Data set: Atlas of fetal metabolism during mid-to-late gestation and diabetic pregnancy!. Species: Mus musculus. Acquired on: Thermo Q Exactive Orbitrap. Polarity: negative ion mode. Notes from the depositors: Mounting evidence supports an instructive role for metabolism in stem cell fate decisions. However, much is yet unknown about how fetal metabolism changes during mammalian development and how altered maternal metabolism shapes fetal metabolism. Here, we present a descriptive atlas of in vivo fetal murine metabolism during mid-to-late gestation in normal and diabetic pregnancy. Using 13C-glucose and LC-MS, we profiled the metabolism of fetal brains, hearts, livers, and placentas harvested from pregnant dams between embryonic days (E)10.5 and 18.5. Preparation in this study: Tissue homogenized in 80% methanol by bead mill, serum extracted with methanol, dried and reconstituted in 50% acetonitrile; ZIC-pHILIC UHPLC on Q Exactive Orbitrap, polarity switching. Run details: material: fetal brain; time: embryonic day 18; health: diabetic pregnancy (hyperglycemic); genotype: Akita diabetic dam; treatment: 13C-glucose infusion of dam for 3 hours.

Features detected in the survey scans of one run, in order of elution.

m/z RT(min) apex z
241.217 12.41 1.5e4 -
126.055 12.41 1.4e4 -
478.005 12.41 1.4e4 -
185.154 12.41 1.3e4 -
777.058 12.41 1.2e4 -
80.266 12.41 1.1e4 -
142.086 12.41 1.1e4 -
815.242 12.46 7.5e4 -
535.995 12.46 3.2e4 -
344.048 12.46 3.2e4 -
360.042 12.46 2.4e4 -
302.111 12.46 1.7e4 -
364.013 12.51 8.2e4 1
837.223 12.51 4.3e4 -
379.989 12.51 3.6e4 -
386.008 12.51 3.5e4 -
592.150 12.51 2.9e4 -
385.995 12.51 2.4e4 -
182.928 12.51 2.1e4 -
705.261 12.51 1.6e4 -
236.173 12.51 1.3e4 -
113.059 12.51 1.1e4 -
516.157 12.57 1.3e5 1
538.139 12.57 4.8e4 -
668.284 12.57 4.4e4 -
532.118 12.57 2.7e4 -
94.982 12.57 1.7e4 -
144.065 12.57 1.4e4 -
127.947 12.57 1.1e4 -
272.883 12.62 1.1e5 -
182.900 12.62 6.0e4 -
174.101 12.62 5.3e4 -
173.163 12.62 4.1e4 -
192.911 12.62 3.9e4 -
690.268 12.62 3.8e4 -
173.044 12.62 3.4e4 -
336.898 12.62 3.1e4 -
173.097 12.62 2.8e4 -
156.077 12.62 2.6e4 -
341.191 12.62 2.1e4 -
184.951 12.62 2.1e4 -
251.094 12.62 2.1e4 -
350.860 12.62 1.3e4 -
560.119 12.62 1.2e4 -
132.029 12.62 1.1e4 -
274.880 12.62 1.1e4 -
195.905 12.68 1.2e5 1
369.197 12.68 1.2e5 1
347.215 12.68 1.1e5 1
170.996 12.68 1.1e5 -
271.081 12.68 6.9e4 -
293.063 12.68 6.8e4 -
391.179 12.68 3.9e4 -
319.063 12.68 3.7e4 -
196.902 12.68 3.1e4 -
521.327 12.68 2.8e4 -
154.061 12.68 2.5e4 -
290.893 12.68 2.5e4 -
411.089 12.68 2.4e4 -
369.185 12.68 2.3e4 -
222.084 12.68 2.2e4 -
445.192 12.68 1.7e4 -
388.891 12.68 1.4e4 -
385.161 12.68 1.4e4 -
240.870 12.68 1.1e4 -
235.078 12.74 9.4e4 -
213.083 12.74 8.5e4 -
229.061 12.74 7.8e4 -
253.076 12.74 5.9e4 -
182.955 12.74 5.8e4 -
384.192 12.74 5.6e4 1
178.059 12.74 5.5e4 -
257.086 12.74 5.2e4 -
295.033 12.74 4.5e4 -
211.059 12.74 3.2e4 -
173.127 12.74 3.0e4 -
343.063 12.74 2.7e4 -
362.147 12.74 2.6e4 -
315.044 12.74 2.5e4 -
173.095 12.74 2.5e4 -
273.883 12.74 2.2e4 -
118.926 12.74 2.0e4 -
381.202 12.74 1.7e4 -
407.048 12.74 1.5e4 -
293.050 12.74 1.5e4 -
315.032 12.74 1.5e4 -
485.025 12.74 1.5e4 -
262.077 12.74 1.3e4 -
131.070 12.74 1.3e4 -
215.081 12.74 1.2e4 -
347.069 12.74 1.1e4 -
94.992 12.79 1.4e5 -
154.946 12.79 1.3e5 -
173.956 12.79 1.0e5 -
183.027 12.79 7.8e4 -
279.068 12.79 6.3e4 -
301.050 12.79 5.0e4 -
276.932 12.79 2.9e4 -
319.048 12.79 2.9e4 -
173.078 12.79 2.7e4 -
335.026 12.79 2.2e4 -
195.050 12.79 1.3e4 -
251.052 12.79 1.1e4 -
182.935 12.85 8.1e4 -
341.043 12.85 1.1e4 -
172.932 12.85 1.1e4 -
232.924 12.90 1.1e5 -
174.954 12.90 6.9e4 -
310.902 12.90 2.1e4 -
178.902 12.90 1.9e4 -
313.930 12.90 1.1e4 -
183.030 12.96 5.9e4 -
136.948 12.96 3.4e4 -
233.924 12.96 1.7e4 -
172.896 12.96 1.1e4 -
174.946 13.02 3.1e4 -
174.961 13.02 1.6e4 -
197.957 13.02 1.3e4 -
198.953 13.07 4.9e4 -
209.101 13.07 4.2e4 -
112.936 13.07 3.1e4 -
317.873 13.07 2.2e4 -
94.969 13.07 2.0e4 -
155.946 13.07 1.3e4 -
249.094 13.07 1.1e4 -
308.057 13.13 2.6e4 -
136.961 13.13 2.5e4 -
286.013 13.13 1.4e4 -
183.028 13.19 9.6e4 -
182.991 13.19 8.6e4 -
184.988 13.19 2.8e4 -
192.919 13.19 2.6e4 -
95.003 13.19 2.3e4 -
172.982 13.19 1.1e4 -
173.017 13.19 1.1e4 -
449.104 13.24 1.1e5 1
220.935 13.24 2.9e4 -
471.086 13.24 2.2e4 -
224.048 13.24 1.9e4 -
208.934 13.24 1.9e4 -
182.980 13.24 1.6e4 -
182.938 13.30 7.6e4 -
118.950 13.30 3.9e4 -
176.941 13.30 3.9e4 -
298.913 13.30 3.6e4 -
258.921 13.30 3.3e4 -
180.951 13.30 1.3e4 -
184.936 13.36 1.7e4 -
83.993 13.36 1.2e4 -
152.926 13.42 2.4e4 -
196.928 13.42 1.7e4 -
290.017 13.42 1.7e4 -
258.891 13.42 1.3e4 -
236.921 13.42 1.1e4 -
74.992 13.48 8.6e4 -
158.943 13.48 4.4e4 -
268.071 13.48 3.2e4 -
194.939 13.48 2.8e4 -
320.895 13.48 1.5e4 -
174.917 13.48 1.2e4 -
215.046 13.48 1.1e4 -
140.964 13.54 1.6e5 -
172.975 13.54 2.3e4 -
132.983 13.60 3.7e4 -
124.006 13.65 3.4e4 -
158.975 13.65 2.9e4 -
95.004 13.65 1.7e4 -
168.948 13.65 1.5e4 -
152.970 13.72 1.9e4 -
182.980 13.78 2.3e4 -
278.871 13.78 2.0e4 -
378.843 13.78 1.4e4 -
294.849 13.78 1.1e4 -
260.873 13.83 1.5e5 -
182.899 13.83 7.5e4 -
118.941 13.83 6.9e4 -
182.938 13.83 6.4e4 -
282.855 13.83 4.5e4 -
300.853 13.83 2.5e4 -
138.931 13.83 2.1e4 -
358.850 13.83 1.9e4 -
322.848 13.83 1.4e4 -
240.895 13.83 1.3e4 -
280.860 13.83 1.2e4 -
183.030 13.90 8.0e4 -
316.831 13.90 1.2e4 -
276.847 13.90 1.2e4 -
182.987 13.95 6.0e4 -
358.837 14.01 3.4e4 -
94.969 14.01 1.9e4 -
186.903 14.01 1.4e4 -
158.924 14.08 1.2e5 -
340.839 14.08 1.0e5 -
178.914 14.08 3.5e4 -
362.821 14.08 3.3e4 -
320.862 14.08 1.4e4 -
484.879 14.08 1.4e4 -
356.804 14.08 1.1e4 -
406.902 14.13 1.3e5 1
182.997 14.13 2.4e4 -
380.819 14.13 2.2e4 -
184.937 14.13 1.7e4 -
384.803 14.13 1.2e4 -
305.994 14.19 1.5e4 -
182.927 14.19 1.2e4 -
184.931 14.25 1.7e4 -
313.931 14.25 1.2e4 -
79.956 14.31 1.1e4 -
148.961 14.43 3.9e4 1
206.046 14.49 6.9e4 -
184.933 14.49 2.7e4 -
182.997 14.49 2.4e4 -
184.952 14.49 1.9e4 -
272.916 14.49 1.2e4 -
182.987 14.54 6.7e4 -
94.969 14.54 1.8e4 -
94.955 14.54 1.7e4 -
134.981 14.54 1.1e4 -
123.945 14.61 2.8e4 -
105.935 14.61 2.6e4 -
209.892 14.61 2.0e4 -
190.918 14.61 1.9e4 -
182.938 14.67 7.4e4 -
398.824 14.67 6.8e4 -
150.937 14.67 1.6e4 -
198.908 14.67 1.4e4 -
250.036 14.72 6.5e4 -
188.953 14.72 2.5e4 -
420.806 14.72 1.2e4 -
214.933 14.78 2.5e4 -
95.004 14.78 2.1e4 -
94.976 14.78 1.2e4 -
174.973 14.78 1.1e4 -
392.863 14.84 3.3e4 -
156.939 14.84 1.5e4 -
350.894 14.84 1.4e4 -
75.993 14.84 1.3e4 -
329.924 14.90 2.8e4 -
235.953 14.96 4.9e4 -
184.895 15.02 2.3e4 -
141.965 15.02 2.1e4 -
256.890 15.02 2.0e4 -
348.861 15.02 1.2e4 -
134.960 15.08 6.1e4 -
152.982 15.08 1.8e4 -
330.921 15.08 1.7e4 -
388.853 15.08 1.3e4 -
315.885 15.14 1.3e4 -
251.947 15.20 2.3e4 -
76.990 15.20 1.8e4 -
174.940 15.20 1.6e4 -
212.950 15.20 1.6e4 -
328.924 15.26 1.7e5 -
182.898 15.26 9.5e4 -
183.027 15.26 5.4e4 -
154.959 15.26 4.0e4 -
332.896 15.26 3.5e4 -
142.962 15.26 2.3e4 -
372.876 15.26 2.1e4 1
182.895 15.32 5.3e4 -
414.845 15.32 2.3e4 -
328.887 15.32 1.3e4 -
250.947 15.38 2.1e5 -
172.969 15.38 1.7e5 -
336.868 15.38 2.5e4 -
238.948 15.38 1.9e4 -
154.971 15.38 1.6e4 -
256.916 15.38 1.2e4 -
172.916 15.43 2.0e4 -
234.932 15.43 1.6e4 -
312.910 15.43 1.5e4 -
270.893 15.43 1.3e4 -
198.949 15.43 1.1e4 -
436.826 15.43 1.1e4 -
394.859 15.43 1.1e4 -
156.942 15.50 1.9e5 -
254.919 15.56 1.2e5 -
314.886 15.56 7.7e4 -
252.943 15.56 2.0e4 -
238.891 15.61 1.6e4 -
192.975 15.61 1.2e4 -
182.930 15.67 4.9e4 -
222.914 15.73 1.4e5 -
354.878 15.73 5.7e4 -
280.905 15.73 2.9e4 -
184.987 15.73 2.5e4 -
272.018 15.73 2.2e4 -
224.947 15.73 1.9e4 -
165.942 15.73 1.7e4 -
300.904 15.73 1.6e4 -
255.918 15.73 1.4e4 -
184.937 15.73 1.2e4 -
320.865 15.73 1.1e4 -
180.957 15.79 1.3e5 -
227.915 15.79 1.6e4 -
94.982 15.79 1.4e4 -
254.931 15.79 1.1e4 -
194.951 15.90 9.3e4 -
184.932 15.90 2.2e4 -
346.876 15.90 1.4e4 -
94.968 15.90 1.4e4 -
294.911 15.97 4.0e4 -
376.860 15.97 3.6e4 -
290.029 15.97 3.5e4 -
460.842 15.97 1.9e4 -
355.878 15.97 1.2e4 -
304.860 15.97 1.1e4 -
248.927 16.03 2.3e4 -
260.923 16.03 2.2e4 -
320.890 16.03 1.7e4 -
229.950 16.03 1.2e4 -
299.887 16.03 1.2e4 -
246.929 16.08 1.3e5 -
95.004 16.08 1.9e4 -
323.874 16.08 1.5e4 -
156.951 16.08 1.3e4 -
316.044 16.08 1.2e4 -
216.930 16.08 1.1e4 -
206.936 16.15 3.3e4 -
276.901 16.15 2.4e4 -
184.989 16.15 2.2e4 -
189.958 16.15 2.2e4 -
247.912 16.15 1.9e4 -
304.920 16.15 1.1e4 -
234.944 16.20 4.0e4 -
344.852 16.20 1.9e4 -
316.893 16.20 1.9e4 -
181.958 16.20 1.8e4 -
386.862 16.20 1.4e4 -
258.947 16.20 1.2e4 -
231.914 16.20 1.2e4 -
312.901 16.26 7.5e4 -
262.908 16.26 5.3e4 -
312.011 16.26 4.9e4 -
224.915 16.26 4.7e4 -
288.886 16.26 4.2e4 -
306.897 16.26 3.9e4 -
300.916 16.26 3.3e4 -
146.965 16.26 2.9e4 -
286.922 16.26 2.0e4 -
342.872 16.26 2.0e4 -
247.930 16.26 1.7e4 -
295.922 16.26 1.6e4 -
332.873 16.26 1.6e4 -
255.900 16.26 1.4e4 -
352.869 16.26 1.3e4 -
412.847 16.26 1.2e4 -
200.956 16.32 1.1e5 -
328.878 16.32 8.3e4 -
352.893 16.32 4.5e4 -
239.929 16.32 4.3e4 -
264.908 16.32 3.8e4 -
378.873 16.32 3.5e4 -
377.982 16.32 3.4e4 -
368.867 16.32 3.0e4 -
448.836 16.32 2.7e4 -
426.855 16.32 2.3e4 -
300.893 16.32 2.2e4 -
421.850 16.32 2.1e4 -
238.912 16.32 2.1e4 -
330.880 16.32 1.9e4 -
333.880 16.32 1.7e4 -
417.975 16.32 1.6e4 -
520.808 16.32 1.6e4 -
429.836 16.32 1.5e4 -
382.864 16.32 1.3e4 -
330.912 16.32 1.3e4 -
291.895 16.38 9.6e4 -
266.929 16.38 9.2e4 -
182.898 16.38 8.1e4 -
394.849 16.38 8.0e4 -
311.891 16.38 7.4e4 -
250.920 16.38 7.1e4 -
332.900 16.38 6.7e4 -
418.865 16.38 5.1e4 -
434.842 16.38 4.8e4 -
283.906 16.38 4.1e4 -
306.921 16.38 3.5e4 -
318.887 16.38 3.3e4 -
500.813 16.38 3.2e4 -
258.909 16.38 3.2e4 -
370.872 16.38 3.2e4 -
388.864 16.38 2.9e4 -
477.834 16.38 2.8e4 -
371.870 16.38 2.5e4 -
436.844 16.38 2.4e4 -
524.829 16.38 1.9e4 -
474.831 16.38 1.9e4 -
170.100 16.38 1.6e4 -
356.884 16.44 1.0e5 -
364.872 16.44 9.4e4 -
303.902 16.44 9.3e4 2
409.866 16.44 8.8e4 -
495.834 16.44 8.6e4 -
450.841 16.44 8.2e4 -
397.858 16.44 8.0e4 -
344.876 16.44 7.9e4 -
372.893 16.44 7.8e4 -
389.869 16.44 7.7e4 -
182.956 16.44 7.3e4 -
